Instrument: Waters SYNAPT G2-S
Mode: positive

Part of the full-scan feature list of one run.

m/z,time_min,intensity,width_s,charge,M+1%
811.761,16.58,6.4e2,54,-,-
697.649,16.58,6.2e2,41,-,-
607.562,16.58,6.2e2,32,-,-
839.616,16.58,6.2e2,52,-,-
327.076,16.58,5.0e2,24,-,-
773.579,16.58,4.7e2,29,-,-
149.061,16.58,4.0e2,62,-,-
689.197,16.66,1.7e3,32,-,-
752.232,16.66,1.4e3,69,-,-
813.644,16.66,1.1e3,37,-,-
459.477,16.66,1.1e3,25,-,-
848.776,16.66,1.0e3,29,-,-
409.281,16.66,9.3e2,91,-,-
539.166,16.66,9.2e2,33,-,-
824.754,16.66,8.7e2,54,-,-
820.726,16.66,7.5e2,32,-,-
768.702,16.66,6.3e2,103,-,-
103.076,16.66,4.8e2,25,-,-
788.624,16.66,4.6e2,25,-,-
710.217,16.66,4.4e2,20,-,-
787.624,16.66,4.3e2,33,-,-
702.417,16.66,4.1e2,33,-,-
831.693,16.71,1.1e3,20,-,-
844.691,16.71,9.5e2,57,-,-
600.468,16.71,7.9e2,126,-,-
834.761,16.71,7.0e2,61,-,-
369.350,16.71,6.4e2,91,-,-
663.627,16.71,6.2e2,24,-,-
696.440,16.71,5.3e2,20,-,-
605.552,16.71,4.8e2,15,-,-
790.585,16.71,4.3e2,69,-,-
731.530,16.71,4.2e2,33,-,-
132.102,16.71,4.1e2,44,-,-
522.596,16.77,2.0e3,131,-,-
817.653,16.77,1.1e3,74,-,-
664.443,16.77,8.4e2,37,-,-
281.185,16.77,5.6e2,20,-,-
844.669,16.77,5.2e2,52,-,-
759.578,16.77,5.1e2,66,-,-
236.164,16.77,4.5e2,94,-,-
225.160,16.77,3.9e2,15,-,-
490.055,16.77,3.9e2,37,-,-
556.441,16.85,1.3e3,54,-,-
523.473,16.85,1.2e3,61,-,-
607.391,16.85,9.8e2,147,-,-
689.189,16.85,9.2e2,41,-,-
575.496,16.85,8.5e2,45,-,-
665.455,16.85,7.8e2,160,-,-
764.530,16.85,7.0e2,41,-,-
608.380,16.85,5.8e2,64,-,-
437.314,16.85,5.4e2,45,-,-
175.133,16.85,4.3e2,61,-,-
634.452,16.85,3.8e2,32,-,-
786.605,16.91,1.5e3,22,-,-
237.162,16.91,7.4e2,82,-,-
261.194,16.91,5.4e2,86,-,-
164.107,16.91,3.7e2,37,-,-
324.200,16.91,3.7e2,17,-,-
678.477,16.91,3.5e2,41,-,-
723.517,16.99,9.4e2,25,-,-
261.133,16.99,5.7e2,42,-,-
717.515,16.99,5.5e2,41,-,-
253.193,16.99,5.3e2,29,-,-
733.536,16.99,4.9e2,42,-,-
752.250,16.99,4.6e2,37,-,-
299.163,16.99,4.2e2,37,-,-
279.206,16.99,3.8e2,33,-,-
677.639,16.99,3.8e2,41,-,-
731.124,16.99,3.3e2,70,-,-
763.216,17.05,3.0e3,99,-,-
787.598,17.05,1.1e3,49,-,-
835.590,17.05,6.2e2,77,-,-
538.491,17.05,5.9e2,86,-,-
814.628,17.05,5.8e2,37,-,-
401.239,17.05,5.5e2,57,-,-
540.447,17.05,5.5e2,29,-,-
181.133,17.05,5.2e2,91,-,-
211.181,17.05,5.0e2,57,-,-
552.510,17.05,4.8e2,29,-,-
747.547,17.05,4.4e2,78,-,-
644.490,17.13,7.1e2,151,-,-
794.722,17.13,6.9e2,155,-,-
305.157,17.13,6.2e2,54,-,-
238.180,17.13,5.9e2,126,-,-
745.542,17.13,5.9e2,45,-,-
311.208,17.13,5.8e2,29,-,-
388.252,17.13,5.7e2,86,-,-
641.591,17.13,5.6e2,37,-,-
828.648,17.13,5.1e2,37,-,-
523.604,17.13,4.9e2,29,-,-
153.092,17.13,4.6e2,54,-,-
793.699,17.13,4.4e2,49,-,-
577.367,17.13,4.2e2,49,-,-
804.606,17.13,3.7e2,24,-,-
833.694,17.13,3.5e2,25,-,-
327.201,17.19,1.7e3,155,-,-
765.544,17.19,8.9e2,42,-,-
820.730,17.19,8.9e2,24,-,-
407.335,17.19,8.2e2,140,-,-
831.665,17.19,7.5e2,69,-,-
251.048,17.19,6.7e2,89,-,-
520.138,17.19,6.1e2,254,-,-
830.676,17.19,5.3e2,57,-,-
133.086,17.25,1.7e3,266,-,-
206.118,17.25,1.0e3,175,-,-
782.725,17.25,8.0e2,79,-,-
796.725,17.25,8.0e2,41,-,-
297.217,17.25,7.6e2,205,-,-
764.548,17.25,7.2e2,54,-,-
212.165,17.25,6.7e2,241,-,-
843.697,17.25,6.7e2,25,-,-
564.359,17.25,6.6e2,118,-,-
690.196,17.25,6.2e2,172,-,-
759.628,17.25,5.7e2,29,-,-
732.549,17.25,5.3e2,91,-,-
262.180,17.25,4.8e2,66,-,-
766.687,17.25,4.3e2,32,-,-
684.568,17.25,4.1e2,24,-,-
788.624,17.25,3.8e2,29,-,-
210.159,17.33,9.8e2,94,-,-
523.469,17.33,9.3e2,122,-,-
520.330,17.33,9.3e2,45,-,-
312.362,17.33,8.8e2,74,-,-
309.189,17.33,8.3e2,222,-,-
234.185,17.33,7.6e2,135,-,-
280.190,17.33,7.4e2,155,-,-
696.436,17.33,6.9e2,49,-,-
225.196,17.33,6.8e2,283,-,-
226.144,17.33,6.7e2,290,-,-
823.760,17.33,6.5e2,44,-,-
250.180,17.33,4.9e2,78,-,-
847.680,17.33,3.9e2,37,-,-
416.037,17.39,9.9e2,126,-,-
848.771,17.39,9.0e2,32,-,-
764.225,17.39,7.7e2,42,-,-
759.567,17.39,6.5e2,45,-,-
270.316,17.39,5.9e2,135,-,-
601.516,17.39,5.7e2,86,-,-
603.524,17.39,5.2e2,57,-,-
340.393,17.39,4.5e2,64,-,-
537.165,17.47,3.3e3,294,-,-
307.202,17.47,1.1e3,122,-,-
519.137,17.47,9.6e2,241,-,-
779.160,17.47,9.1e2,41,-,-
476.305,17.47,8.5e2,151,-,-
788.602,17.47,7.2e2,32,-,-
836.762,17.47,6.7e2,123,-,-
290.174,17.47,5.1e2,151,-,-
277.192,17.47,4.6e2,57,-,-
584.475,17.47,4.6e2,32,-,-
846.751,17.47,4.3e2,24,-,-
688.514,17.47,4.3e2,33,-,-
255.233,17.47,4.2e2,24,-,-
483.370,17.47,3.8e2,49,-,-
296.298,17.53,8.8e2,45,-,-
476.309,17.53,7.6e2,69,-,-
459.467,17.53,7.6e2,29,-,-
195.123,17.53,7.0e2,73,-,-
256.263,17.53,6.9e2,221,-,-
827.654,17.53,6.3e2,78,-,-
792.671,17.53,5.9e2,110,-,-
297.045,17.53,5.4e2,52,-,-
651.143,17.53,5.3e2,32,-,-
136.062,17.53,4.6e2,45,-,-
437.314,17.53,4.2e2,40,-,-
228.232,17.53,3.8e2,94,-,-
830.657,17.53,3.6e2,25,-,-
750.521,17.61,1.3e3,118,-,-
845.682,17.61,9.6e2,20,-,-
746.562,17.61,9.5e2,32,-,-
283.175,17.61,9.2e2,205,-,-
313.321,17.61,7.9e2,143,-,-
441.321,17.61,7.8e2,81,-,-
815.657,17.61,7.2e2,42,-,-
166.160,17.61,7.0e2,308,-,-
638.606,17.61,6.8e2,86,-,-
780.706,17.61,5.2e2,131,-,-
335.169,17.61,5.0e2,25,-,-
164.108,17.61,3.6e2,66,-,-
465.347,17.61,3.4e2,45,-,-
538.163,17.67,2.6e3,212,-,-
832.682,17.67,6.5e2,25,-,-
320.295,17.67,6.0e2,44,-,-
207.150,17.67,5.4e2,128,-,-
103.076,17.67,4.9e2,130,-,-
776.579,17.67,4.5e2,57,-,-
308.185,17.73,3.0e3,180,-,-
214.253,17.73,1.7e3,214,-,-
125.071,17.73,1.3e3,229,-,-
753.235,17.73,8.2e2,107,-,-
808.744,17.73,7.9e2,25,-,-
614.484,17.73,7.8e2,99,-,-
502.370,17.73,6.4e2,44,-,-
391.343,17.73,5.3e2,98,-,-
435.367,17.73,5.0e2,37,-,-
233.164,17.73,4.4e2,29,-,-
774.588,17.73,3.9e2,29,-,-
566.621,17.73,3.8e2,36,-,-
380.294,17.81,9.8e2,193,-,-
603.534,17.81,9.0e2,114,-,-
652.410,17.81,7.1e2,143,-,-
564.354,17.81,6.5e2,36,-,-
810.762,17.81,5.9e2,98,-,-
487.513,17.81,5.3e2,15,-,-
193.171,17.81,5.3e2,45,-,-
247.180,17.81,5.0e2,66,-,-
837.244,17.87,2.0e3,37,-,-
705.136,17.87,1.0e3,61,-,-
693.179,17.87,8.3e2,61,-,-
218.108,17.87,4.7e2,45,-,-
331.203,17.87,4.0e2,37,-,-
371.227,17.95,1.5e3,155,-,-
227.183,17.95,1.1e3,254,-,-
681.494,17.95,7.4e2,49,-,-
158.154,17.95,7.1e2,200,-,-
210.155,17.95,6.6e2,74,-,-
644.498,17.95,5.9e2,42,-,-
607.380,17.95,5.0e2,32,-,-
129.139,17.95,3.7e2,49,-,-
710.202,18.01,1.1e3,74,1,38
210.185,18.01,1.0e3,185,-,-
283.263,18.01,8.7e2,163,-,-
239.149,18.01,7.1e2,221,-,-
600.472,18.01,7.0e2,37,-,-
843.662,18.01,6.4e2,37,-,-
760.580,18.01,5.7e2,114,-,-
327.078,18.01,5.0e2,66,-,-
782.155,18.01,4.9e2,49,-,-
658.506,18.01,4.2e2,62,-,-
162.092,18.01,4.1e2,106,-,-
613.181,18.09,4.4e3,278,-,-
752.240,18.09,1.6e3,50,-,-
763.229,18.09,1.4e3,33,-,-
139.123,18.09,8.8e2,126,-,-
311.295,18.09,8.8e2,192,-,-
706.130,18.09,8.5e2,57,-,-
228.102,18.09,8.1e2,98,-,-
224.128,18.09,6.7e2,310,-,-
768.710,18.09,5.8e2,29,-,-
782.142,18.09,5.3e2,49,-,-
503.306,18.09,5.1e2,42,-,-
599.503,18.09,4.8e2,41,-,-
308.025,18.09,4.6e2,91,-,-
678.473,18.09,4.5e2,86,-,-
789.637,18.09,4.4e2,91,-,-
314.282,18.09,4.3e2,69,-,-
417.030,18.09,4.2e2,37,-,-
105.034,18.09,3.9e2,45,-,-
475.001,18.09,3.8e2,41,-,-
239.176,18.09,3.6e2,37,-,-
237.196,18.15,1.5e3,179,-,-
149.024,18.15,1.3e3,180,-,-
415.253,18.15,1.1e3,118,-,-
431.088,18.15,1.0e3,33,-,-
539.162,18.15,9.6e2,217,-,-
520.333,18.15,9.1e2,98,-,-
195.156,18.15,8.3e2,151,-,-
432.280,18.15,8.0e2,258,-,-
347.313,18.15,6.5e2,106,-,-
399.359,18.15,5.8e2,37,-,-
328.210,18.15,5.1e2,172,-,-
230.141,18.15,5.0e2,52,-,-
579.531,18.15,4.9e2,52,-,-
238.199,18.15,4.7e2,32,-,-
402.358,18.20,1.1e3,57,-,-
199.181,18.20,1.1e3,119,-,-
815.640,18.20,8.6e2,82,-,-
781.155,18.20,8.3e2,41,-,-
841.668,18.20,8.0e2,49,-,-
341.353,18.20,7.8e2,291,-,-
271.152,18.20,5.5e2,89,-,-
181.133,18.20,5.3e2,41,-,-
689.194,18.29,1.3e3,82,-,-
277.191,18.29,1.0e3,41,-,-
512.414,18.29,8.7e2,221,-,-
193.146,18.29,6.4e2,131,-,-
269.267,18.29,6.2e2,197,-,-
251.047,18.29,6.2e2,200,-,-
315.178,18.29,5.9e2,74,-,-
772.609,18.29,5.0e2,86,-,-
371.105,18.29,4.8e2,66,-,-
784.486,18.29,4.6e2,66,-,-
236.201,18.29,4.4e2,61,-,-
198.186,18.29,4.2e2,33,-,-
614.180,18.34,2.0e3,143,-,-
399.250,18.34,1.3e3,229,-,-
309.217,18.34,1.3e3,89,-,-
124.087,18.34,1.0e3,246,-,-
564.358,18.34,9.6e2,86,-,-
388.255,18.34,6.4e2,29,-,-
803.652,18.34,6.1e2,103,-,-
672.523,18.34,5.6e2,81,-,-
118.066,18.34,4.4e2,37,-,-
267.205,18.34,4.3e2,70,-,-
604.535,18.34,3.9e2,32,-,-
223.180,18.34,3.2e2,49,-,-
608.388,18.42,1.3e3,148,-,-
242.284,18.42,1.2e3,212,-,-
600.466,18.42,7.9e2,17,-,-
261.197,18.42,7.4e2,57,-,-
789.616,18.42,6.0e2,74,-,-
468.389,18.42,5.9e2,91,-,-
305.187,18.42,5.3e2,111,-,-
224.165,18.42,4.9e2,50,-,-
590.424,18.42,4.6e2,99,-,-
112.113,18.42,4.2e2,22,-,-
848.756,18.42,4.1e2,29,-,-
411.372,18.42,4.0e2,41,-,-
372.229,18.42,3.8e2,66,-,-
149.061,18.42,3.6e2,49,-,-
177.112,18.48,1.3e3,73,-,-
843.677,18.48,9.5e2,123,1,57
838.242,18.48,7.4e2,25,-,-
808.728,18.48,5.9e2,135,-,-
185.166,18.48,5.8e2,111,-,-
820.725,18.48,5.7e2,49,-,-
764.223,18.48,5.6e2,33,-,-
849.763,18.48,5.5e2,69,-,-
196.170,18.48,3.4e2,73,-,-
184.181,18.56,1.4e3,82,-,-
312.362,18.56,9.9e2,180,-,-
792.667,18.56,7.8e2,52,-,-
577.518,18.56,7.1e2,49,-,-
153.092,18.56,6.0e2,119,-,-
551.328,18.56,5.7e2,200,-,-
584.470,18.56,5.1e2,91,-,-
151.097,18.56,4.9e2,140,-,-
325.211,18.56,4.7e2,126,-,-
195.123,18.56,4.5e2,20,-,-
158.129,18.56,4.3e2,49,-,-
402.365,18.56,4.1e2,41,-,-
505.102,18.62,1.0e3,45,-,-
431.083,18.62,7.1e2,114,-,-
318.278,18.62,6.1e2,168,-,-
403.358,18.62,5.5e2,49,-,-
325.329,18.62,5.5e2,114,-,-
220.170,18.62,5.3e2,184,-,-
202.181,18.62,4.7e2,101,-,-
801.633,18.62,4.0e2,29,-,-
535.470,18.62,4.0e2,20,-,-
391.341,18.62,3.8e2,50,-,-
268.264,18.68,3.0e3,299,-,-
182.191,18.68,1.0e3,155,-,-
696.643,18.68,6.4e2,91,-,-
349.329,18.68,6.4e2,217,-,-
271.152,18.68,5.9e2,155,-,-
523.601,18.68,5.9e2,135,-,-
355.218,18.68,5.0e2,78,-,-
716.550,18.68,3.8e2,54,-,-
193.145,18.76,7.0e2,61,-,-
428.373,18.76,6.2e2,135,-,-
740.462,18.76,5.0e2,78,-,-
154.124,18.76,4.5e2,42,-,-
823.753,18.76,4.3e2,29,-,-
711.203,18.76,4.2e2,61,-,-
167.155,18.82,1.1e3,172,-,-
752.639,18.82,5.5e2,123,-,-
495.264,18.82,5.4e2,91,-,-
810.759,18.82,5.0e2,33,-,-
460.478,18.82,4.5e2,42,-,-
750.508,18.82,4.4e2,45,-,-
359.240,18.82,4.1e2,49,-,-
151.124,18.82,4.0e2,41,-,-
240.232,18.90,5.9e3,311,-,-
837.237,18.90,1.5e3,123,-,-
327.201,18.90,1.3e3,118,-,-
323.196,18.90,1.1e3,283,-,-
343.296,18.90,1.1e3,244,-,-
207.186,18.90,7.6e2,225,-,-
723.498,18.90,5.5e2,32,-,-
652.404,18.90,5.5e2,99,-,-
564.364,18.90,5.5e2,62,-,-
253.194,18.90,4.5e2,45,-,-
776.573,18.90,4.2e2,29,-,-
521.135,18.90,4.2e2,111,-,-
283.048,18.96,9.8e2,61,-,-
326.965,18.96,8.6e2,140,-,-
208.133,18.96,5.7e2,66,-,-
764.541,18.96,5.3e2,44,-,-
297.296,18.96,4.8e2,45,-,-
516.544,18.96,4.5e2,41,-,-
389.397,18.96,4.1e2,36,-,-
153.139,19.04,9.9e2,61,-,-
427.389,19.04,9.4e2,151,-,-
710.198,19.04,9.3e2,49,-,-
223.217,19.04,8.1e2,416,-,-
753.238,19.04,7.4e2,103,-,-
848.769,19.04,6.8e2,77,-,-
211.182,19.04,6.2e2,106,-,-
308.233,19.04,6.2e2,32,-,-
570.597,19.04,6.0e2,98,-,-
153.103,19.04,5.4e2,42,-,-
324.200,19.04,4.4e2,32,-,-
509.458,19.04,4.0e2,66,-,-
564.607,19.04,3.7e2,57,-,-
487.503,19.10,1.2e3,52,-,-
407.336,19.10,6.0e2,151,-,-
399.356,19.10,5.4e2,86,-,-
210.171,19.10,4.9e2,37,-,-
684.563,19.10,3.9e2,69,-,-
